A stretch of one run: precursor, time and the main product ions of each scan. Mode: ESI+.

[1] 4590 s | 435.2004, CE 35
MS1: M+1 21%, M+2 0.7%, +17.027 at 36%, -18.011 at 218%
151.051	5
205.070	10
231.161	5
245.253	7
259.259	4
269.073	5
291.169	6
293.224	6
309.159	41
339.290	5
347.351	6
375.367	5
389.243	6
399.269	8
417.234	100

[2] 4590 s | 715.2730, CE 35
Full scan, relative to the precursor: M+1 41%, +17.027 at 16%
391.361	16
399.124	22
409.325	66
441.140	15
455.367	15
473.666	14
499.742	17
541.268	16
551.541	30
569.224	100
570.374	26
587.390	63
595.212	27
641.617	14
684.443	29
698.543	78
699.429	60
700.647	32

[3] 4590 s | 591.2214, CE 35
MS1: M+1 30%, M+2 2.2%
189.164	12
190.149	5
203.043	23
204.050	5
205.123	16
247.013	100
248.129	15
295.093	9
296.215	4
327.113	61
328.203	14
573.018	8
574.035	8

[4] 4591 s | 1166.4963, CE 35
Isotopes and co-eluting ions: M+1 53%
572.175	11
797.632	15
804.589	100
814.875	49
903.717	23
972.399	22
988.032	30
1000.434	14
1005.727	28
1018.603	26
1027.620	47
1033.947	29
1036.388	37
1045.124	40
1046.821	18
1147.980	20

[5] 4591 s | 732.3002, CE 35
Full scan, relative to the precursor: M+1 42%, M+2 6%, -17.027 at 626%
341.391	17
407.176	14
439.495	25
502.506	20
557.405	11
584.488	12
585.533	39
586.521	14
603.577	13
640.035	18
650.128	12
666.605	13
688.255	13
697.492	11
700.881	17
705.618	13
714.476	100
715.255	49

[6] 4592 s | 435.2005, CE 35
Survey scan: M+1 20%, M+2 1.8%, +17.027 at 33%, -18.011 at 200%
205.157	10
230.993	4
245.196	5
259.159	7
291.067	5
293.087	7
309.124	41
339.299	7
347.331	6
375.341	5
389.268	6
399.245	6
403.356	4
407.330	6
417.229	100

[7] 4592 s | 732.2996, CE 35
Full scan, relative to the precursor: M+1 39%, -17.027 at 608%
429.169	15
442.331	14
515.685	19
521.539	20
553.386	13
565.254	13
571.311	13
585.433	28
586.308	13
603.460	16
625.803	15
646.728	12
663.076	18
684.112	19
696.365	24
701.539	18
714.389	100
715.395	58

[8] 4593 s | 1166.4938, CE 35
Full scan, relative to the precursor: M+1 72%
570.023	53
782.364	28
805.792	39
906.801	48
935.779	31
978.051	68
989.698	50
991.591	29
1000.776	16
1015.615	42
1045.509	100
1102.484	29
1121.757	79
1123.141	53

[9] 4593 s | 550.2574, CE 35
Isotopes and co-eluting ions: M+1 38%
372.389	37
399.309	5
403.267	100
421.384	12
475.275	14
531.411	7
532.350	9

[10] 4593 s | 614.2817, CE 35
360.280	16
372.204	15
377.118	20
395.426	23
409.696	30
418.459	15
428.090	21
454.043	17
454.764	32
553.538	22
559.637	31
564.715	21
566.576	22
577.514	21
583.535	21
595.589	100
596.508	20
597.231	18

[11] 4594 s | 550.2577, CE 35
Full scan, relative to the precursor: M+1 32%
372.323	41
399.174	6
403.289	100
421.262	17
475.286	14
531.524	8
532.359	7

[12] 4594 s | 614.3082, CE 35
252.979	21
267.217	18
395.466	47
396.862	28
399.246	22
425.261	38
427.205	18
454.137	16
478.012	30
479.836	22
485.454	26
488.425	21
553.567	39
554.494	37
578.454	29
579.245	23
595.415	100
596.516	76

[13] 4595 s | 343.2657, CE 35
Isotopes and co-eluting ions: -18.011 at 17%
307.371	5
325.316	100

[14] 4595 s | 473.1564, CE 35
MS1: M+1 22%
265.329	16
281.291	16
283.038	16
293.310	16
311.180	16
344.234	24
392.252	24
393.396	18
412.307	23
413.210	17
426.439	24
427.383	20
431.283	30
432.153	18
454.429	90
455.324	100
456.191	19
464.206	55

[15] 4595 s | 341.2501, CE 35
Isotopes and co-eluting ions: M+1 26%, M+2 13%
135.019	4
323.269	100

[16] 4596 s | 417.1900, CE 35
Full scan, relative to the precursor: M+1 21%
157.055	26
171.151	33
199.205	26
203.121	44
213.160	37
227.140	47
241.170	66
245.195	69
281.257	31
293.178	26
319.123	32
329.230	63
333.134	100
334.142	31
357.238	59
389.243	47
399.251	71
400.259	28

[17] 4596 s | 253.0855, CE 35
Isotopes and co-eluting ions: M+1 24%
105.087	5
129.006	14
150.983	100
152.098	7
164.915	7
174.993	11
176.988	12
179.132	7
194.982	5
197.057	11
207.150	5
217.269	11
225.213	7
235.172	28
238.100	20

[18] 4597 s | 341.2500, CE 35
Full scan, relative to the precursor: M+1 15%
247.271	4
323.262	100

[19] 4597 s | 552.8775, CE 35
372.309	25
374.399	30
375.366	8
383.326	9
397.077	9
404.047	18
405.317	100
406.434	18
409.434	8
423.196	32
450.271	8
477.308	18
479.296	7
487.583	9
495.320	11
534.372	31
535.374	40
536.485	16

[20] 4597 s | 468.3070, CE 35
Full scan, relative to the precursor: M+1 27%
184.071	21
219.263	11
342.224	4
450.462	100

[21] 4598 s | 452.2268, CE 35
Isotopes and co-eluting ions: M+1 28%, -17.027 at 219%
311.330	18
399.408	4
417.151	75
419.219	5
434.252	31
434.959	100

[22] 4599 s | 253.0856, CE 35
129.016	10
147.099	5
151.069	100
152.015	8
168.995	4
174.983	10
176.999	11
183.135	4
185.150	4
193.075	6
195.128	6
197.089	9
207.202	8
217.191	8
225.122	19
235.138	44
238.048	22

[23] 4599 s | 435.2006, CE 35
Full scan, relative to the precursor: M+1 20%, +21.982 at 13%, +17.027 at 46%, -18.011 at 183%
205.061	9
245.263	11
254.246	7
259.225	7
309.188	22
310.130	11
347.388	9
371.829	6
375.224	8
389.192	6
390.245	8
399.372	7
403.293	33
404.312	36
408.188	6
417.341	48
418.344	100
427.225	8

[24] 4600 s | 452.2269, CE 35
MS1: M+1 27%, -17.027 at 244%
241.016	4
280.248	5
311.292	22
324.304	5
393.350	4
415.156	5
416.765	26
417.377	75
419.323	7
433.248	16
434.257	85
435.078	100

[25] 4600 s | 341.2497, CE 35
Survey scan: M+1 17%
325.305	100

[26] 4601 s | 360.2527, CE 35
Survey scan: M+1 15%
130.028	100
256.225	6
276.331	4
300.319	7
314.244	6
316.235	12
317.273	7
324.197	6
331.359	6
341.308	38
342.272	55
343.263	15

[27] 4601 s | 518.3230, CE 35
184.021	100
500.416	66

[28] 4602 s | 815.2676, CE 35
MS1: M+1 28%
411.453	16
425.310	18
495.737	27
553.271	22
556.529	12
575.196	100
587.446	22
623.343	19
643.401	25
667.515	34
668.598	19
685.465	15
721.493	17
726.828	15
740.447	20
768.700	36
796.512	62
797.453	65

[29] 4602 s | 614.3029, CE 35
418.402	23
427.120	25
443.465	21
462.335	25
467.502	26
492.188	27
497.307	24
539.344	30
540.424	21
550.146	22
553.476	29
567.086	32
568.686	26
577.517	24
581.537	58
585.820	26
595.731	100
596.498	68

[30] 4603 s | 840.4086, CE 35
371.217	43
373.315	4
499.229	6
500.449	10
507.108	5
517.507	6
565.301	36
567.385	6
608.676	6
694.412	7
711.427	100
765.503	27
804.438	5
821.859	6
822.619	7
823.510	7

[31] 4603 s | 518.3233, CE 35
184.035	100
500.402	62

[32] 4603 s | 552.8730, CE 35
334.285	6
356.396	7
372.375	11
373.263	11
374.265	12
403.163	13
404.261	20
405.278	100
406.354	17
407.272	8
423.312	17
454.222	6
475.134	7
477.206	11
487.988	6
493.524	15
534.352	37
535.344	31

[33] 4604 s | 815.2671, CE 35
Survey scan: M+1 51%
455.495	25
460.528	18
513.202	28
552.259	18
560.318	26
575.246	41
583.586	20
610.380	18
625.145	17
642.636	20
658.754	23
676.622	29
699.991	18
727.684	20
769.130	41
771.838	27
796.378	100
797.581	37

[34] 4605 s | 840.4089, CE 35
371.252	41
373.318	9
499.349	5
500.383	13
517.353	9
565.305	19
567.347	8
608.295	6
676.527	4
694.516	5
711.330	100
765.586	25
822.507	8

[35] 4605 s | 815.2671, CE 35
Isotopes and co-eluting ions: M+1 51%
365.185	19
425.013	20
611.673	24
643.263	19
660.537	17
669.237	22
682.591	34
696.192	91
744.714	20
753.053	30
755.733	41
757.422	18
759.234	26
769.861	34
771.589	48
781.840	32
797.435	100
798.392	64

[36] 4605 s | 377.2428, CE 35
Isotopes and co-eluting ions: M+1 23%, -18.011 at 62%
181.175	6
294.318	9
333.321	4
345.327	100
359.241	95

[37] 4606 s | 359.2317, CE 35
130.025	100
181.005	11
256.221	10
272.219	4
274.267	6
276.313	4
300.281	7
314.289	9
315.320	4
316.289	15
317.315	6
324.285	10
325.347	5
332.413	4
341.263	57
342.295	85
343.383	25

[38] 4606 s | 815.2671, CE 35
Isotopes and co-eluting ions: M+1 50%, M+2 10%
339.327	25
355.230	21
559.424	40
576.339	44
600.269	27
608.515	20
659.372	28
668.396	28
678.164	45
684.106	22
694.430	28
755.417	21
771.772	47
781.409	26
784.232	27
797.432	92
798.518	100
799.385	39

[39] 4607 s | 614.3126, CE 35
237.039	17
285.131	21
288.186	16
355.441	25
365.239	18
370.677	25
446.196	18
525.763	20
547.523	16
553.520	34
568.410	33
571.795	30
577.706	24
582.749	36
595.374	100
596.128	52
597.050	21
598.383	35

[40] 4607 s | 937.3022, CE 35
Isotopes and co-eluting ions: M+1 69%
540.430	67
564.325	55
566.555	95
643.543	58
650.916	56
673.370	53
695.730	74
736.606	70
754.853	58
775.673	80
808.411	74
817.194	58
880.652	93
892.816	87
900.533	94
918.342	77
919.273	100
920.048	76

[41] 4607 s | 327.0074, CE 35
128.978	5
174.910	19
227.179	5
249.257	6
250.975	100
270.181	5
281.309	5
295.186	6
309.338	62

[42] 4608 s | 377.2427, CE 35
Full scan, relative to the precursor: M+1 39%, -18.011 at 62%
181.158	5
294.251	9
345.273	88
359.210	100

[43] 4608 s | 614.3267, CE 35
377.356	19
395.663	52
538.545	20
539.768	46
547.026	28
549.572	21
553.478	23
554.583	21
556.634	29
567.485	32
576.344	38
580.812	19
595.546	100
596.662	67
597.413	58
598.782	27
599.488	21
604.938	22

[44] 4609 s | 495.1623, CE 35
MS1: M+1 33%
161.117	5
165.009	6
185.074	11
187.087	14
205.137	14
342.227	4
373.175	5
395.118	100
451.261	10
476.310	9
477.395	5

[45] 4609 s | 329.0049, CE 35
98.950	5
174.991	23
177.009	10
250.926	53
252.920	100
310.254	34
311.291	12

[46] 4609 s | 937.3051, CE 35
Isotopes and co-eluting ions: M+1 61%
399.215	39
531.985	42
574.663	38
655.513	43
696.404	45
757.903	43
790.259	51
792.653	41
805.776	40
816.305	49
823.818	62
867.117	49
872.637	39
887.672	42
891.604	52
892.535	52
918.578	100
919.507	58

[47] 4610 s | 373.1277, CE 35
161.099	21
165.102	40
182.996	25
184.132	48
187.137	75
203.118	14
204.960	100
234.100	16
313.294	14
324.398	20
326.324	14
327.400	13
328.292	15
341.324	42
354.227	36
355.284	76
356.286	63
363.404	14

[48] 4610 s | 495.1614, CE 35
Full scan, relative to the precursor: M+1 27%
161.123	4
165.045	4
184.976	10
187.120	11
205.123	12
342.224	5
372.976	5
395.168	100
451.290	12
476.369	5

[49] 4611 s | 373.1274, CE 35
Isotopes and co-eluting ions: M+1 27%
133.053	10
161.032	20
165.054	40
183.038	29
184.099	34
187.117	70
205.092	100
258.176	11
313.332	12
314.279	19
324.358	20
327.213	12
328.341	10
341.363	39
345.300	14
354.336	37
355.240	58
356.347	66

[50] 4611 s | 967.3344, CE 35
417.482	48
495.442	70
574.075	80
583.504	49
625.447	45
677.698	72
689.887	57
724.150	87
725.724	59
742.618	100
847.205	67
891.656	55
892.792	59
904.645	86
931.642	79
932.937	59
948.747	78
949.711	51

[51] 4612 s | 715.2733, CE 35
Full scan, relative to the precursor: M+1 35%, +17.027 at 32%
352.146	13
353.369	17
399.401	23
400.422	16
401.451	20
408.743	20
473.498	14
482.786	23
483.434	100
484.451	78
485.655	13
539.425	19
551.156	16
585.432	27
620.444	16
645.654	15
696.559	57
697.644	32

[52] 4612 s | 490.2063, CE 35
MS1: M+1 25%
183.012	31
205.154	18
309.233	17
361.434	18
373.268	47
385.186	24
427.248	29
430.456	13
439.915	13
444.382	26
446.365	12
447.463	15
448.963	12
453.926	22
470.280	11
471.699	100
472.534	57
480.657	14

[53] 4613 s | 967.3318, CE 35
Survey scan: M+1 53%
358.924	23
484.034	21
495.405	24
529.550	32
564.370	22
589.427	23
647.817	23
653.375	28
659.861	25
698.222	39
743.406	26
754.558	22
826.307	27
837.658	89
846.925	73
916.053	29
949.292	100
949.913	85

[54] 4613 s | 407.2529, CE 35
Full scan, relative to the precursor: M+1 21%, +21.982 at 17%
347.365	13
361.439	17
362.276	51
375.402	5
379.284	100
389.343	5
390.283	14

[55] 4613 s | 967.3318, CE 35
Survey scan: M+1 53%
325.879	9
395.289	9
495.186	100
599.737	6
642.507	7
670.277	5
714.806	8
748.508	6
784.489	12
820.552	9
821.486	7
831.071	5
839.207	6
867.423	5
892.044	10
913.496	5
923.372	13
950.254	17

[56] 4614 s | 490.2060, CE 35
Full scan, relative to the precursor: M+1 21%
183.028	15
204.970	14
355.236	11
373.001	100
429.459	10
431.482	11
440.026	15
443.665	10
444.454	12
445.931	14
446.779	15
453.383	15
458.147	12
462.405	14
467.334	17
471.477	64
472.373	61
475.091	12

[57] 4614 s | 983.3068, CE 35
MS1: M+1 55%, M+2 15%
399.171	26
509.886	37
778.709	25
809.382	21
821.457	36
835.753	22
836.599	37
840.853	28
853.135	47
890.086	20
892.671	26
907.338	28
919.016	39
946.792	46
951.133	36
952.239	39
964.526	100
965.424	56

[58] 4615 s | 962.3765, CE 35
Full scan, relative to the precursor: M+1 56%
540.595	41
597.536	31
615.016	41
621.488	31
649.573	22
684.630	32
703.538	43
802.828	30
804.813	26
829.227	54
832.577	36
837.640	29
841.404	100
842.401	50
843.420	48
943.616	69
944.769	43
945.419	54

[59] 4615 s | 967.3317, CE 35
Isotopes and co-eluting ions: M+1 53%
322.123	6
395.147	7
495.241	100
556.245	5
558.428	5
850.782	7
949.433	17
951.604	5
952.730	7
958.904	5

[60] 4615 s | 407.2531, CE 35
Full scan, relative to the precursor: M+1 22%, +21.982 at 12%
347.302	14
361.427	15
362.330	56
375.262	5
379.350	100
390.284	11

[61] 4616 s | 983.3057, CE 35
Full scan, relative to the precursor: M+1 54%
418.503	46
432.435	43
462.074	44
571.393	44
621.516	40
726.593	49
804.681	42
835.345	53
836.410	100
850.399	39
854.409	66
861.479	46
889.908	45
947.996	51
959.907	60
964.132	45
964.769	44
968.152	52

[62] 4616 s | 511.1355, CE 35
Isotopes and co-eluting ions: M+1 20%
205.081	18
211.199	12
301.207	15
332.394	13
362.409	10
377.467	14
395.370	11
411.208	100
423.461	11
450.515	10
451.306	21
453.423	12
475.468	19
481.247	28
492.495	40
493.425	50
501.225	12
502.752	10

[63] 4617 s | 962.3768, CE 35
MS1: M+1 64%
407.380	45
466.743	52
660.285	55
681.833	50
703.355	44
771.462	61
814.767	58
818.253	46
828.693	42
833.492	39
841.384	63
842.836	59
843.546	62
908.743	43
917.702	74
938.662	83
943.750	100
944.547	100

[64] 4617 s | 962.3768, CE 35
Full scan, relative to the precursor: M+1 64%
525.457	28
616.681	24
654.480	27
701.328	19
747.557	34
778.607	30
782.612	34
786.567	20
792.126	24
793.126	21
842.732	92
843.436	100
845.461	41
899.769	20
928.744	53
933.325	49
944.013	27
945.358	49

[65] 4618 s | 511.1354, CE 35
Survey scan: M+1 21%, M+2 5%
187.033	13
267.001	12
297.272	11
301.246	35
303.207	10
323.226	11
377.345	14
389.294	11
395.407	16
411.177	100
451.248	17
453.260	15
467.510	11
474.486	10
481.086	23
482.328	10
492.245	62
493.367	50

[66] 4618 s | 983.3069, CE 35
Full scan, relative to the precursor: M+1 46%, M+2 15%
372.386	26
455.325	21
513.316	21
579.265	20
597.315	21
631.721	27
651.984	23
771.795	27
839.954	21
847.584	21
854.336	61
883.459	34
884.446	48
924.905	19
951.448	18
964.173	18
965.616	100
966.417	24

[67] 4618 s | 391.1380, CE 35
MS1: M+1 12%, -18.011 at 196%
133.045	10
148.985	40
163.089	10
165.106	36
166.922	10
183.014	37
205.144	30
330.213	32
331.192	12
341.037	17
344.203	10
345.275	11
358.180	13
359.365	12
362.343	56
363.338	22
372.425	84
373.168	100

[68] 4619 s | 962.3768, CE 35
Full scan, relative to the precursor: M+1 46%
289.169	33
384.748	25
535.453	64
628.283	37
648.875	30
655.233	32
696.587	27
703.422	60
826.334	44
843.042	58
843.717	100
852.685	36
863.360	31
888.324	30
905.841	46
928.172	41
941.279	46
945.410	87

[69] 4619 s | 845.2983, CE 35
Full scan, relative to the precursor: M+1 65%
379.089	18
391.412	16
411.332	100
577.265	33
622.185	14
635.137	14
663.265	13
687.898	27
696.753	17
704.202	15
715.389	20
782.894	13
796.617	14
797.295	40
808.888	43
812.303	30
826.475	75
827.473	46

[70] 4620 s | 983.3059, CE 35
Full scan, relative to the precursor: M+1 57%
403.763	16
612.052	13
636.614	11
683.395	12
715.363	16
741.248	15
747.618	11
770.051	18
780.816	28
806.408	17
828.612	13
836.445	17
837.462	14
854.474	25
863.384	26
864.841	12
948.878	24
965.594	100

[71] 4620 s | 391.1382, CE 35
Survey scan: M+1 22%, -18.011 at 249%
149.066	25
165.067	25
167.128	8
182.988	30
187.049	5
205.094	27
233.119	7
330.356	19
331.405	8
341.259	12
342.401	5
344.320	7
358.189	11
359.263	15
362.250	57
363.310	16
372.284	38
373.120	100

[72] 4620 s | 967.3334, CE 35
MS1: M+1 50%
395.415	19
435.362	13
495.280	100
496.231	78
589.447	17
643.870	15
655.979	24
660.440	23
756.612	24
763.308	23
787.039	14
902.239	19
924.404	13
935.652	23
949.450	13
950.474	87
951.650	24
956.926	16

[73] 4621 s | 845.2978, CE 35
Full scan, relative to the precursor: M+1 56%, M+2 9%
411.246	100
535.297	24
536.507	21
558.061	23
623.433	22
631.610	37
635.121	18
684.760	18
693.358	28
697.250	46
713.214	29
727.375	29
775.742	37
797.284	66
809.410	28
822.056	26
826.578	81
827.583	50

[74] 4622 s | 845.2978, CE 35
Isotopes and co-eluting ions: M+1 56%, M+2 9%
411.234	73
535.395	45
560.328	24
602.387	26
608.612	39
629.228	27
745.484	34
770.213	27
796.873	70
797.656	45
798.430	78
809.360	96
810.457	70
813.128	23
822.830	26
823.752	23
827.674	100
828.684	64

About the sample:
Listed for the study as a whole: Petroselinum crispum, blank sample
MS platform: LTQ-FT (Thermo Fisher Scientific)
Sample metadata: treatment: cultivation shelf grown; cultivar: Paramount; organism: Petroselinum crispum
Project: LC-MS analysis of parsley
